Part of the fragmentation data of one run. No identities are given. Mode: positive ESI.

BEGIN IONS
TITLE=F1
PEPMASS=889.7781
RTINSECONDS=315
281.151 86
295.156 74
339.198 84
401.196 82
414.269 86
436.123 78
510.193 82
523.172 100
538.603 86
541.179 73
588.851 73
617.203 76
627.946 92
646.226 94
662.119 80
755.551 94
790.450 88
791.032 90
801.216 80
837.943 78
881.614 82
887.094 74
END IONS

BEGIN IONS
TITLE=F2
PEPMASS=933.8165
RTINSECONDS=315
149.090 66
175.037 72
182.117 90
233.197 56
269.141 66
501.315 74
502.237 56
576.154 69
582.101 62
601.256 100
617.238 71
621.025 68
691.195 57
731.178 60
753.305 72
787.204 66
844.071 85
852.226 75
922.076 62
926.819 54
931.210 59
931.274 60
END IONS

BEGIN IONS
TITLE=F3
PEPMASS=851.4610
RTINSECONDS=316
130.999 82
135.001 57
221.125 67
248.991 57
259.077 68
355.153 74
395.173 74
492.134 69
497.842 64
595.324 58
649.140 71
650.132 58
701.365 76
708.232 65
720.137 61
763.783 72
807.995 100
821.010 60
848.216 75
848.731 61
848.864 64
849.739 71
END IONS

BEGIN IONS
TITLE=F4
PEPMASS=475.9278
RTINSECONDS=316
282.174 41
346.207 86
351.134 59
353.060 41
370.139 54
387.152 55
392.155 48
396.321 52
401.132 41
405.158 73
410.172 94
411.225 68
411.738 70
420.019 45
422.756 50
428.183 70
435.106 67
436.109 86
451.238 50
467.288 100
467.806 51
473.363 66
END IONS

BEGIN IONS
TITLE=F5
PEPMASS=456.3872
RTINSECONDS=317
121.061 37
133.087 80
177.115 39
199.122 27
209.113 45
219.121 37
221.137 39
265.167 36
287.177 25
321.234 27
328.668 30
353.205 33
389.217 63
389.718 72
415.202 26
427.347 50
434.101 37
445.278 36
445.792 43
453.221 27
453.254 78
453.759 100
END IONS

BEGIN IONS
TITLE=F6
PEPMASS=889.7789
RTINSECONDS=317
184.074 96
289.218 100
395.267 87
404.158 73
407.280 75
414.199 75
422.812 83
425.149 77
434.101 85
523.295 83
525.181 88
597.311 96
628.998 79
655.336 81
696.661 83
698.174 88
709.046 75
751.999 73
837.308 85
841.314 83
849.866 73
867.298 83
END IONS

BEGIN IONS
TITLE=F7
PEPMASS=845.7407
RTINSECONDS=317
345.193 59
353.897 57
360.206 86
528.858 60
547.133 80
562.151 71
585.721 69
591.136 73
617.222 60
620.013 66
622.582 64
649.110 100
651.243 57
663.716 76
667.135 99
682.787 54
730.537 54
732.291 83
738.219 69
755.441 64
755.922 54
807.988 77
END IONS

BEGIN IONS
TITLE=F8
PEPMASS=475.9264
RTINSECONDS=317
134.094 74
180.836 47
243.139 57
254.144 67
284.034 45
298.175 49
326.715 46
327.226 64
346.213 100
351.128 88
369.143 65
387.147 85
392.161 76
411.227 58
411.728 68
428.172 64
434.885 49
435.106 47
451.244 48
464.308 56
467.804 46
472.278 77
END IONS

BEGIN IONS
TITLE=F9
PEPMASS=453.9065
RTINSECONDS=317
133.090 51
140.064 51
155.106 36
174.067 34
182.090 37
199.120 65
222.096 43
232.132 42
248.135 35
265.170 39
277.210 38
287.188 34
295.197 39
321.129 39
377.210 37
388.151 38
389.210 100
390.743 38
409.238 45
434.134 36
445.276 72
445.786 39
END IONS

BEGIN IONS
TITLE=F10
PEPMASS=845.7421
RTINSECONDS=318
168.048 54
232.013 47
233.031 57
397.212 63
419.219 64
433.222 52
505.832 55
519.197 53
550.148 52
575.163 100
617.241 47
636.274 49
668.492 47
685.373 47
686.973 49
746.988 57
805.958 60
838.771 49
842.497 56
842.578 63
843.476 52
843.957 52
END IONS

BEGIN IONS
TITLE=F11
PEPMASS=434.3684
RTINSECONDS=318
133.087 46
147.077 57
155.099 32
165.090 55
166.093 50
177.109 61
188.104 34
211.101 38
232.128 35
243.148 32
277.219 34
326.264 36
355.088 33
367.703 34
369.142 52
387.147 63
401.155 33
414.288 32
427.197 32
431.246 57
431.746 100
432.252 56
END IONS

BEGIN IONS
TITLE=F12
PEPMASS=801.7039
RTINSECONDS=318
90.978 72
143.020 74
149.133 74
168.094 72
238.019 95
267.124 64
269.957 71
285.238 69
308.928 66
341.090 69
397.196 74
528.382 64
578.649 100
638.379 66
715.716 78
736.210 67
743.473 72
757.181 69
763.303 64
797.566 88
799.543 66
800.105 64
END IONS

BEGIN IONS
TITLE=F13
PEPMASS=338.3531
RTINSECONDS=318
116.071 87
124.010 81
134.977 79
162.977 74
180.988 83
188.064 94
194.081 100
194.117 75
198.996 66
258.279 92
269.170 70
292.019 74
311.925 74
318.240 77
335.207 74
336.217 68
336.244 74
336.272 74
END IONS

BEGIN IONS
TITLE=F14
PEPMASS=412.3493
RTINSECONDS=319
126.061 63
146.092 91
165.089 75
165.125 63
175.102 72
221.145 97
233.187 73
254.246 67
259.213 60
262.104 76
263.155 63
287.150 100
299.189 72
304.700 70
324.203 69
334.111 78
338.262 78
345.185 69
351.133 72
375.198 75
384.272 72
409.739 78
END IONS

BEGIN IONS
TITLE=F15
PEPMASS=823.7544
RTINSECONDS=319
121.063 20
133.092 17
175.105 13
221.144 15
223.153 15
233.188 23
263.149 15
277.214 28
293.868 16
294.927 15
309.192 16
465.151 13
492.263 17
496.230 14
500.370 16
547.170 18
547.342 14
585.411 23
646.574 15
709.222 25
737.211 100
777.918 15
END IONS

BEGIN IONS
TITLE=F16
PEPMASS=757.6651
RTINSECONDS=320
155.069 52
180.141 43
186.086 51
244.954 39
287.016 51
315.188 45
320.110 44
331.174 53
338.266 100
396.146 49
418.894 46
422.420 40
476.295 40
522.099 47
555.219 51
564.257 45
576.741 42
623.342 42
658.948 44
685.056 45
700.447 44
756.136 44
END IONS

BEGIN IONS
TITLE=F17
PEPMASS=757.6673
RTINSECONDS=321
338.262 100
441.292 37
754.516 72
755.526 46
END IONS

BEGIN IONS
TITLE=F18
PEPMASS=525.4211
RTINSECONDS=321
251.115 27
363.177 24
406.215 27
421.236 33
423.215 37
434.250 49
435.252 50
436.265 26
437.238 95
438.234 25
438.280 27
451.243 25
452.263 33
463.277 50
477.264 33
495.276 88
496.272 32
500.905 26
501.078 25
507.271 100
508.276 65
509.279 28
END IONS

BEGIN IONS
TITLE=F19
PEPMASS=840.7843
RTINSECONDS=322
133.085 64
147.077 56
191.105 40
233.184 100
243.167 35
283.159 45
300.161 36
409.145 37
509.150 49
521.285 36
555.327 36
567.115 35
605.254 45
675.802 36
689.323 35
703.858 36
719.453 34
747.560 35
754.845 40
758.496 39
771.820 39
799.442 44
END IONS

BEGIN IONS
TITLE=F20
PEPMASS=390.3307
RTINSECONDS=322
121.063 50
146.109 42
165.091 100
175.113 41
177.110 43
198.183 43
201.099 39
225.152 39
234.192 39
286.702 58
299.114 50
306.130 45
316.224 41
327.126 46
349.189 52
349.688 39
366.007 41
385.260 41
387.725 88
388.022 43
388.217 95
388.724 76
END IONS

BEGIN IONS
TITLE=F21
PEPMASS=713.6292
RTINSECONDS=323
395.197 91
610.051 72
709.494 100
710.499 94
711.500 80
END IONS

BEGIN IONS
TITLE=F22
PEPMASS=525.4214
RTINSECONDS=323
161.055 18
289.157 17
405.209 35
407.230 24
420.234 17
421.238 19
422.240 20
423.220 22
434.247 45
435.252 100
436.256 23
437.231 86
438.233 49
452.262 19
463.293 24
464.292 19
480.966 17
492.248 21
495.273 62
496.267 19
507.277 90
508.280 28
END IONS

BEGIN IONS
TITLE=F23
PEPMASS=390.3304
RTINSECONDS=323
103.056 18
133.089 22
165.087 22
199.126 17
200.107 17
214.914 16
229.107 16
278.156 19
292.179 17
302.102 18
303.154 17
340.187 17
341.105 15
349.187 18
371.225 17
373.139 17
374.110 19
387.149 15
387.221 27
387.720 100
388.228 50
388.720 21
END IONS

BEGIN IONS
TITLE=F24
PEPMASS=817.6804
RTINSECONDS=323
165.090 82
191.110 72
209.137 88
277.105 95
322.093 93
338.276 81
357.152 88
363.272 97
448.850 77
500.077 97
530.172 84
600.085 74
638.254 98
662.057 72
681.239 75
682.902 81
746.407 72
757.499 74
773.430 100
787.532 82
800.230 88
815.346 79
END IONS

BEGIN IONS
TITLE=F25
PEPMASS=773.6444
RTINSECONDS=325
133.098 56
167.105 59
238.944 62
302.150 62
306.123 73
330.904 61
399.176 62
440.158 69
460.227 55
537.126 56
563.496 58
572.306 56
619.240 63
640.759 56
685.403 56
694.100 66
729.416 100
730.399 77
730.515 58
734.091 66
746.607 66
746.934 55
END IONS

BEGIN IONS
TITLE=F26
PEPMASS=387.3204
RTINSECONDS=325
109.099 59
121.066 67
174.074 71
189.045 61
218.067 62
219.108 68
233.068 67
243.148 68
265.128 73
277.091 87
282.279 59
320.676 65
321.134 75
326.208 65
337.148 65
344.192 72
346.992 67
350.138 62
359.772 82
365.208 100
369.154 75
385.235 86
END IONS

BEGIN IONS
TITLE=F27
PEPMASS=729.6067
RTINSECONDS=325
133.084 100
139.119 51
170.045 58
214.078 52
229.194 58
273.187 58
285.178 76
303.233 52
318.933 49
321.250 52
347.214 51
383.302 54
394.243 52
414.276 58
485.063 55
491.261 62
541.127 52
568.267 81
568.310 67
611.257 57
705.205 63
727.287 82
END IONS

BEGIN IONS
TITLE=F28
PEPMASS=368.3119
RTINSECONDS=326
177.117 15
199.089 16
218.105 15
230.112 16
237.093 17
237.124 17
251.118 35
252.104 15
259.113 38
274.132 15
275.279 15
282.159 14
292.278 15
303.120 26
310.139 16
322.224 20
329.671 15
365.198 29
365.709 100
366.215 43
366.357 18
366.714 15
END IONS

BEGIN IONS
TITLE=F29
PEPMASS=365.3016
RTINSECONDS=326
145.021 26
175.076 32
189.042 30
218.120 27
221.098 27
228.920 27
230.108 27
233.070 42
236.098 28
238.111 45
246.123 27
251.114 58
275.118 28
277.093 42
289.124 100
290.149 29
311.132 27
333.661 30
344.199 27
351.116 42
359.194 29
363.241 37
END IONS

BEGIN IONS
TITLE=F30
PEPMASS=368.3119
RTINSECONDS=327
216.112 19
236.086 25
243.245 17
244.097 23
244.136 21
245.126 20
249.117 17
250.109 41
251.118 100
252.112 17
258.122 18
258.282 36
259.115 17
267.129 18
273.125 18
282.182 20
289.128 24
352.325 20
365.209 29
365.711 51
365.919 18
366.211 47
END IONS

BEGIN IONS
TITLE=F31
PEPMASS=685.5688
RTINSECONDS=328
107.088 72
163.058 69
233.075 70
255.167 72
265.073 80
343.705 80
347.144 75
398.061 77
406.830 69
414.864 70
420.251 79
469.174 89
483.171 67
500.802 69
517.096 77
518.789 79
565.204 100
567.788 72
588.788 82
599.335 69
657.401 80
682.751 89
END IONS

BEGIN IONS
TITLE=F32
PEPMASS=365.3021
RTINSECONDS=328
163.044 25
164.114 26
189.048 30
196.085 24
236.094 24
238.109 24
242.107 26
243.102 44
249.117 26
251.116 100
274.140 42
276.132 26
277.096 27
282.727 28
289.052 26
289.128 62
290.146 25
311.117 25
322.135 26
340.205 24
345.233 24
362.919 25
END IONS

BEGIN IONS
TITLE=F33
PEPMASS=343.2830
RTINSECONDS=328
153.058 49
155.074 44
156.081 42
176.075 48
183.074 45
197.084 50
205.097 52
213.144 48
217.037 48
218.099 44
227.106 47
233.072 74
234.070 65
239.110 44
241.099 42
242.281 100
259.136 49
285.010 45
295.159 50
306.126 51
321.179 94
341.202 49
END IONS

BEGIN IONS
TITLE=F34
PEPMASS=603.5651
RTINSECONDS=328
68.036 23
121.065 36
133.085 82
147.079 36
177.113 69
212.134 21
221.134 47
233.190 88
265.163 41
277.217 100
278.220 41
309.190 27
365.265 31
372.998 21
385.225 27
437.911 22
463.185 22
491.280 57
492.287 22
502.094 21
601.267 75
601.347 21
END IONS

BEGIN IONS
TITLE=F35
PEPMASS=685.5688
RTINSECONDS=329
77.053 31
193.124 35
213.906 31
251.099 31
331.223 26
332.249 30
341.205 33
422.298 28
425.197 28
517.657 27
526.262 32
568.310 32
580.264 27
596.286 28
614.300 26
619.187 33
625.379 26
638.511 26
641.356 100
642.345 27
676.242 27
682.440 27
END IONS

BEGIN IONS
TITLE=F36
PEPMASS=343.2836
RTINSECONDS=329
130.042 50
139.056 49
159.071 71
163.112 47
189.043 78
196.088 61
199.117 61
205.088 46
207.056 100
219.111 68
234.189 47
243.145 64
287.181 54
298.915 47
314.186 55
319.065 47
321.120 72
322.086 52
323.179 54
336.203 49
341.204 72
341.264 60
END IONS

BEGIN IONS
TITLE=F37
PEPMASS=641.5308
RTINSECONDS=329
115.092 90
216.923 82
229.083 86
296.943 84
367.902 90
382.718 86
405.459 84
409.830 84
457.699 86
466.738 96
493.253 86
508.194 100
509.215 90
537.242 96
554.263 84
579.751 88
582.236 92
591.219 88
596.393 86
605.279 94
635.758 96
639.367 94
END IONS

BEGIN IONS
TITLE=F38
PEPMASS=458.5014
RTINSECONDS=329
103.977 43
162.115 40
172.859 40
175.104 40
203.101 39
208.022 31
239.092 44
239.157 44
251.115 33
290.153 49
295.782 48
329.238 34
353.206 37
373.133 30
380.285 40
420.186 28
424.328 32
455.333 29
456.268 100
456.778 69
END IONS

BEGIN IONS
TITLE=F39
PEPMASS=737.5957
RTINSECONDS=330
177.113 8
183.996 8
248.075 9
259.207 9
319.225 9
446.173 8
525.240 15
536.149 9
567.255 30
568.267 18
569.267 11
631.411 8
653.362 9
669.415 100
670.417 39
671.197 9
671.431 23
733.262 11
734.208 10
734.258 18
735.260 26
735.486 12
END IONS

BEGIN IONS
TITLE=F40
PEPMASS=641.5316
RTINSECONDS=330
151.084 29
177.112 31
180.040 31
213.133 32
265.038 34
299.087 32
325.175 31
335.018 29
336.922 30
343.193 45
372.830 36
445.161 29
445.930 34
467.203 33
597.326 100
605.397 30
607.273 29
613.359 30
623.418 37
629.428 34
639.235 36
639.411 33
END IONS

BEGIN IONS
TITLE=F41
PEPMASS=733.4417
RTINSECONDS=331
132.990 18
264.144 12
523.164 13
524.241 39
525.239 16
535.234 12
538.248 15
553.252 12
567.259 100
568.265 57
569.697 13
593.243 12
595.250 17
611.252 22
652.336 13
653.292 13
669.420 57
670.420 15
685.382 20
729.415 30
730.424 14
730.587 14
END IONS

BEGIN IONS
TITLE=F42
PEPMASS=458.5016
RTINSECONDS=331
121.061 39
171.061 35
178.016 31
192.942 38
248.204 36
255.091 50
288.924 40
292.115 32
300.244 30
301.895 31
366.907 33
389.137 32
405.163 37
430.693 35
441.266 35
441.328 32
442.244 37
442.730 36
445.128 36
451.485 35
456.270 100
456.767 86
END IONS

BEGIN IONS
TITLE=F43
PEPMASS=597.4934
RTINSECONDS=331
119.084 71
175.090 75
229.825 65
251.096 100
252.072 71
281.768 71
321.198 71
333.164 68
353.251 71
356.204 62
383.061 57
383.159 59
413.848 59
417.410 63
461.227 59
504.278 74
521.190 65
523.273 57
550.303 57
553.231 75
554.325 68
571.013 78
END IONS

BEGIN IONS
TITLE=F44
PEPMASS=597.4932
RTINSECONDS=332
236.065 98
283.106 70
299.163 75
321.185 75
322.204 92
341.234 72
357.144 70
448.290 75
460.245 77
464.230 73
467.290 83
481.245 88
514.914 73
524.231 90
537.358 73
542.230 85
555.313 90
563.228 73
572.193 72
574.780 85
579.340 75
594.548 100
END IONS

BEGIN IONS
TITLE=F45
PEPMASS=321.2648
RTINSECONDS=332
130.048 61
141.045 58
153.096 57
162.972 58
188.083 57
189.048 59
190.913 60
196.089 57
208.945 61
233.074 58
241.257 55
251.118 71
255.142 57
257.142 70
260.105 57
266.150 64
269.109 60
275.115 58
300.089 57
303.116 72
303.189 59
319.221 100
END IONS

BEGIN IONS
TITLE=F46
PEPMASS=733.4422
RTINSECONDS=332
224.013 19
255.209 20
395.240 27
429.244 19
513.339 20
526.250 33
550.331 21
551.225 32
566.257 35
567.260 100
568.262 43
579.225 25
595.261 18
596.515 18
611.250 33
613.262 21
653.261 23
669.415 22
670.431 43
686.375 24
694.762 20
730.418 18
END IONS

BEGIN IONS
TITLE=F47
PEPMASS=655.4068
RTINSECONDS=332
200.839 31
314.123 42
318.146 33
461.022 29
482.231 30
511.240 32
523.201 53
524.246 34
536.214 51
539.228 62
540.233 100
551.227 34
553.206 91
568.229 84
569.236 33
579.215 77
584.389 32
611.262 34
634.756 34
652.727 41
653.266 41
655.409 42
END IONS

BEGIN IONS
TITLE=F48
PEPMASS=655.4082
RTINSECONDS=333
301.181 20
464.248 29
507.239 28
511.238 21
519.201 21
523.198 57
524.192 21
525.212 23
533.213 27
539.228 54
540.237 51
551.236 19
552.230 24
553.205 40
554.216 20
568.233 100
569.239 37
570.244 26
595.223 22
621.238 27
637.393 20
640.251 20
END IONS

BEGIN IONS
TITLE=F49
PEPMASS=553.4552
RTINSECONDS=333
125.151 88
128.116 74
163.002 62
185.007 72
187.127 65
207.062 84
278.040 67
299.162 74
313.276 100
322.039 64
331.288 72
332.314 67
337.189 71
355.198 84
363.166 67
389.121 71
401.243 94
434.388 68
446.148 78
495.115 67
505.225 81
526.986 90
END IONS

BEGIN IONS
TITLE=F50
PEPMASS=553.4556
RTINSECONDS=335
121.081 67
147.082 66
163.112 66
229.158 69
261.110 63
277.165 84
293.191 61
299.164 100
325.394 76
333.123 64
363.109 70
434.048 73
463.267 63
477.155 61
489.953 61
492.471 81
509.267 60
513.663 82
529.252 64
536.527 60
547.650 72
551.227 69
END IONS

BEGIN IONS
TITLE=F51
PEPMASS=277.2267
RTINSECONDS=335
103.048 51
112.993 50
113.995 47
153.167 47
154.943 55
158.998 48
159.034 45
159.121 47
160.059 48
171.066 49
174.069 51
182.125 44
189.086 46
191.143 51
202.005 50
209.152 45
211.006 56
223.165 82
233.068 100
234.149 62
240.966 44
275.151 61
END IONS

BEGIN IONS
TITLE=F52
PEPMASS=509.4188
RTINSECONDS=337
109.099 89
133.087 84
137.094 75
198.055 75
244.139 82
267.189 75
277.156 96
281.224 79
285.105 87
295.194 87
405.271 84
413.027 89
424.066 84
429.191 86
433.153 84
437.229 96
443.869 84
453.080 89
464.806 91
486.195 91
491.218 79
507.265 100
END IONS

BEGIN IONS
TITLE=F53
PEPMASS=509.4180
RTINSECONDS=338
121.100 71
151.130 80
189.048 68
195.139 65
211.148 67
214.920 65
233.064 67
286.171 65
350.381 73
377.729 100
392.378 68
400.144 77
412.719 71
437.316 85
452.420 70
461.526 67
465.246 92
470.723 88
483.264 67
505.843 70
506.810 76
507.263 67
END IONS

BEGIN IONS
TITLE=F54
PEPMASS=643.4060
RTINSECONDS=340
133.083 39
226.953 39
318.166 26
469.185 42
470.187 47
471.401 28
483.203 35
485.214 30
493.200 26
511.236 32
512.244 28
535.307 26
555.230 46
556.231 100
565.204 26
577.344 29
583.219 49
584.226 46
599.252 42
628.295 28
641.267 59
641.363 33
END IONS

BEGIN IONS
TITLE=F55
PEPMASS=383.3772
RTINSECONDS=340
121.064 10
146.969 6
147.077 10
149.095 7
165.089 36
177.109 10
183.103 7
191.105 7
209.116 8
210.120 11
233.187 10
242.095 7
253.143 10
271.153 100
271.211 8
272.161 20
275.105 6
277.216 7
278.292 7
305.240 6
321.247 8
381.259 9
END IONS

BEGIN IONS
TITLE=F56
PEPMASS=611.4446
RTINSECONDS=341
421.238 16
422.245 9
423.242 6
451.211 12
465.228 36
466.234 21
479.244 24
493.259 9
494.266 25
495.268 11
507.277 9
523.231 15
537.247 9
538.257 100
539.260 39
540.263 8
551.264 14
565.277 26
566.280 11
567.295 78
568.300 34
569.302 6
END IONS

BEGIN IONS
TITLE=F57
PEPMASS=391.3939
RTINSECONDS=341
137.068 100
169.102 50
180.077 61
182.077 47
199.089 44
223.123 51
228.135 51
234.021 43
273.072 51
279.974 52
285.165 49
292.932 47
303.149 50
314.881 46
333.105 55
344.181 61
346.829 64
377.207 47
389.233 45
389.309 50
389.380 59
END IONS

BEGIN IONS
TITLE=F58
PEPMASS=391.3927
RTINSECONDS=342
97.887 52
137.070 75
149.022 100
163.041 62
183.014 49
189.023 61
236.099 57
237.912 49
251.718 53
266.936 61
277.215 56
286.083 53
287.212 70
324.938 52
325.189 70
353.655 60
354.145 70
367.196 53
369.813 68
371.218 61
379.243 57
380.662 89
END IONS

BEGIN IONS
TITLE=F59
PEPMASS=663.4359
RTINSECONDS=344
177.109 37
179.018 26
267.115 27
271.149 31
294.945 29
320.253 33
481.115 27
490.689 34
497.258 30
512.281 40
525.280 39
541.279 100
542.279 54
562.388 29
567.293 53
570.281 55
584.292 40
585.308 48
595.873 31
617.777 28
647.438 62
660.279 32
END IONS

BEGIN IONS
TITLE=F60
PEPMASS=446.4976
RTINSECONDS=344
133.109 60
159.036 50
165.082 50
171.064 52
186.080 60
218.061 52
240.229 58
308.897 52
315.175 71
317.904 59
339.077 71
346.918 56
351.130 52
383.157 50
385.112 59
386.026 58
387.212 53
401.164 100
405.209 63
414.293 67
414.698 51
419.175 70
END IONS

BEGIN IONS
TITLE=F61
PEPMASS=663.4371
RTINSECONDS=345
226.951 22
229.128 16
234.196 18
322.250 16
469.265 16
473.243 16
511.267 27
525.284 19
541.276 100
542.284 44
553.281 17
555.097 17
556.293 35
567.293 25
569.266 18
571.280 35
583.292 25
584.298 38
585.304 20
598.858 16
647.448 44
661.904 18
END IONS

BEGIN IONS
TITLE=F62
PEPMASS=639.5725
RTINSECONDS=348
166.091 68
247.092 54
286.036 54
315.192 47
326.004 46
383.189 49
385.260 49
390.220 47
431.688 51
488.434 50
508.317 61
517.184 45
562.288 50
569.114 65
570.266 50
597.331 52
623.276 50
630.776 51
636.611 50
637.278 100
637.394 64
637.671 47
END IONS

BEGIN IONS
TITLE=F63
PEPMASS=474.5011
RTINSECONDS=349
131.070 14
142.077 14
154.084 16
234.195 15
236.148 100
237.150 20
322.246 16
326.151 16
341.054 19
348.134 14
357.888 18
376.014 15
423.173 14
425.234 16
433.140 20
440.192 16
442.926 16
451.141 23
456.377 31
469.144 18
469.174 16
471.458 14
END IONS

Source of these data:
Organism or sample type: Cyanobacteria
Instrument: maXis
Preparation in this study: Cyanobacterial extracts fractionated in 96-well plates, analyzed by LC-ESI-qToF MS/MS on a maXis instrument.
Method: LC-ESI-qToF MS/MS, maXis
Title: Cyanobacteria
